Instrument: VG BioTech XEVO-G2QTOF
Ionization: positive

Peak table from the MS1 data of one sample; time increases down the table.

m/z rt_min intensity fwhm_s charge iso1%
335.199 12.46 5.1e2 3 - -
254.152 12.46 3.9e2 2 - -
171.143 12.46 3.6e2 2 - -
158.119 12.46 3.0e2 2 - -
183.987 12.48 3.7e2 4 - -
104.107 12.48 3.3e2 4 - -
537.166 12.48 3.2e2 4 - -
234.965 12.49 4.5e2 4 - -
236.966 12.49 3.9e2 2 - -
184.987 12.49 3.0e2 3 - -
236.962 12.49 4.5e2 4 - -
170.093 12.50 3.0e2 1 - -
367.193 12.50 3.3e2 1 - -
536.161 12.50 5.6e2 1 - -
234.962 12.51 5.4e2 3 - -
351.191 12.51 4.6e2 1 - -
254.155 12.51 3.7e2 1 - -
158.117 12.51 3.6e2 3 - -
367.185 12.51 2.9e2 2 - -
349.176 12.51 4.4e2 7 - -
235.179 12.52 3.4e2 1 - -
536.169 12.52 2.9e2 3 - -
251.188 12.53 3.2e2 1 - -
557.093 12.53 7.0e2 3 - -
236.961 12.53 4.3e2 1 - -
335.201 12.53 3.2e2 2 - -
354.412 12.53 3.5e2 1 - -
234.966 12.54 3.5e2 1 - -
225.165 12.55 3.2e2 1 - -
367.189 12.55 3.0e2 2 - -
110.519 12.55 3.6e2 1 - -
234.961 12.55 6.2e2 1 - -
335.198 12.55 3.0e2 1 - -
354.408 12.56 3.8e2 2 - -
184.986 12.56 4.0e2 1 - -
240.158 12.56 3.1e2 1 - -
289.141 12.57 5.0e2 3 - -
236.143 12.57 4.7e2 1 - -
130.159 12.57 7.0e2 2 - -
557.101 12.57 4.3e2 1 - -
335.203 12.57 3.2e2 1 - -
180.992 12.57 3.2e2 1 - -
207.160 12.57 2.9e2 1 - -
351.194 12.58 4.1e2 2 - -
335.200 12.58 3.4e2 2 - -
367.187 12.58 3.6e2 0 - -
236.963 12.59 4.6e2 3 - -
254.156 12.59 5.1e2 3 - -
183.988 12.59 3.5e2 1 - -
130.159 12.59 7.9e2 2 - -
254.152 12.60 5.3e2 4 - -
279.098 12.61 3.2e2 1 - -
202.181 12.61 3.8e2 7 1 20
112.087 12.61 6.7e2 5 - -
349.180 12.61 3.8e2 1 - -
235.177 12.62 3.0e2 1 - -
349.175 12.62 4.6e2 2 - -
207.158 12.62 3.4e2 1 - -
236.965 12.62 4.6e2 2 - -
236.142 12.63 5.2e2 6 - -
180.991 12.63 3.0e2 1 - -
225.168 12.63 7.1e2 2 - -
245.115 12.63 5.6e2 6 - -
234.963 12.63 4.6e2 4 - -
226.178 12.63 3.0e2 2 - -
240.160 12.63 4.4e2 2 - -
104.107 12.64 5.9e2 5 - -
130.155 12.65 3.8e2 1 - -
236.961 12.65 4.8e2 2 - -
254.153 12.65 4.4e2 1 - -
146.978 12.66 4.5e2 1 - -
183.987 12.66 4.3e2 1 - -
349.179 12.66 4.4e2 1 - -
351.186 12.67 2.9e2 1 - -
138.995 12.67 3.2e2 2 - -
180.988 12.67 2.9e2 1 - -
236.967 12.67 4.3e2 1 - -
254.158 12.67 3.3e2 1 - -
367.192 12.67 2.9e2 1 - -
184.983 12.68 3.4e2 1 - -
111.020 12.68 4.1e2 1 - -
207.158 12.68 3.4e2 2 - -
171.149 12.68 4.6e2 1 - -
254.155 12.68 4.0e2 3 - -
89.508 12.69 4.1e2 1 - -
367.186 12.69 3.2e2 1 - -
225.169 12.69 4.2e2 2 - -
183.989 12.70 3.9e2 5 - -
202.180 12.70 3.2e2 2 - -
289.140 12.70 5.1e2 5 - -
335.195 12.70 3.2e2 1 1 33
225.174 12.71 2.9e2 0 - -
236.143 12.72 3.1e2 1 - -
225.164 12.72 3.3e2 1 - -
245.116 12.72 4.7e2 2 - -
102.128 12.73 6.2e2 3 - -
153.139 12.73 3.7e2 2 - -
143.125 12.73 3.2e2 2 - -
171.149 12.73 4.6e2 1 - -
335.200 12.73 4.1e2 1 - -
234.962 12.74 6.7e2 1 - -
138.995 12.74 2.9e2 3 - -
367.192 12.75 2.9e2 2 - -
349.176 12.75 5.0e2 1 - -
234.968 12.75 3.4e2 0 - -
351.192 12.75 3.6e2 2 - -
234.963 12.76 4.0e2 0 - -
289.137 12.76 3.0e2 1 - -
254.151 12.76 2.9e2 2 - -
146.980 12.76 6.4e2 5 - -
245.118 12.77 5.1e2 1 - -
171.151 12.77 3.3e2 1 - -
250.126 12.77 3.2e2 1 - -
143.125 12.77 3.1e2 1 - -
263.139 12.77 2.9e2 1 - -
411.098 12.77 6.8e2 1 - -
392.037 12.77 6.4e2 1 - -
341.899 12.77 4.7e2 1 - -
463.155 12.77 3.5e2 1 - -
144.988 12.78 8.0e2 1 - -
137.965 12.78 7.4e2 2 - -
182.022 12.78 6.8e2 0 - -
99.969 12.78 5.9e2 0 - -
91.005 12.78 5.8e2 1 - -
132.138 12.78 5.1e2 1 - -
116.071 12.78 4.7e2 1 - -
268.945 12.78 4.5e2 1 - -
337.088 12.78 4.3e2 0 - -
409.186 12.78 4.3e2 1 - -
169.046 12.78 3.4e2 1 - -
323.079 12.78 3.0e2 0 - -
183.986 12.78 7.6e2 1 - -
382.929 12.78 7.1e2 1 1 29
138.055 12.78 6.1e2 1 - -
335.073 12.78 5.0e2 1 - -
89.008 12.78 4.7e2 0 - -
165.987 12.78 3.7e2 1 - -
118.086 12.78 3.4e2 1 - -
393.045 12.78 3.0e2 1 - -
136.062 12.78 2.9e2 0 - -
110.521 12.78 7.0e2 1 - -
183.964 12.78 6.9e2 1 - -
300.896 12.78 6.2e2 1 - -
154.990 12.78 5.7e2 1 - -
341.921 12.78 5.4e2 1 - -
109.022 12.78 5.2e2 1 - -
180.990 12.78 4.9e2 1 - -
85.028 12.78 3.4e2 1 - -
286.902 12.78 3.0e2 1 - -
200.024 12.78 6.4e2 1 - -
355.934 12.78 6.0e2 1 - -
145.049 12.78 4.6e2 1 - -
203.559 12.78 3.7e2 1 - -
218.981 12.78 3.5e2 2 - -
138.967 12.78 2.9e2 1 - -
127.039 12.78 6.5e2 1 - -
341.906 12.78 6.5e2 1 - -
221.995 12.78 3.5e2 1 - -
345.920 12.78 3.4e2 1 - -
236.995 12.78 3.3e2 1 - -
225.198 12.79 5.8e2 1 - -
179.997 12.79 5.6e2 1 - -
203.562 12.79 5.4e2 1 - -
147.075 12.79 4.8e2 2 - -
221.538 12.79 3.9e2 1 - -
336.921 12.79 3.4e2 2 - -
282.996 12.79 3.2e2 1 - -
161.023 12.79 2.9e2 1 - -
241.052 12.79 2.9e2 1 - -
160.025 12.79 7.0e2 1 - -
278.019 12.79 4.1e2 1 - -
201.021 12.79 3.9e2 1 - -
282.990 12.79 3.7e2 1 - -
648.213 12.79 3.7e2 1 - -
449.104 12.79 3.7e2 2 - -
279.003 12.79 2.9e2 1 - -
94.546 12.79 4.8e2 1 - -
315.927 12.79 4.5e2 2 - -
138.973 12.79 4.1e2 1 - -
236.988 12.79 3.1e2 1 - -
153.034 12.79 5.6e2 1 - -
257.943 12.79 5.0e2 1 - -
200.973 12.79 3.1e2 2 - -
91.007 12.79 7.0e2 2 - -
250.864 12.79 3.9e2 1 - -
250.131 12.79 3.2e2 2 - -
334.906 12.79 3.1e2 1 - -
95.043 12.79 3.0e2 1 - -
154.966 12.80 8.0e2 3 - -
99.512 12.80 7.2e2 2 - -
99.968 12.80 4.6e2 1 - -
113.519 12.80 3.5e2 2 - -
138.980 12.80 3.2e2 1 - -
231.976 12.80 6.8e2 2 - -
98.961 12.80 5.3e2 1 - -
176.952 12.80 5.2e2 2 - -
249.127 12.80 3.6e2 1 - -
196.991 12.80 3.2e2 1 - -
125.971 12.80 7.5e2 2 - -
113.103 12.80 5.8e2 2 - -
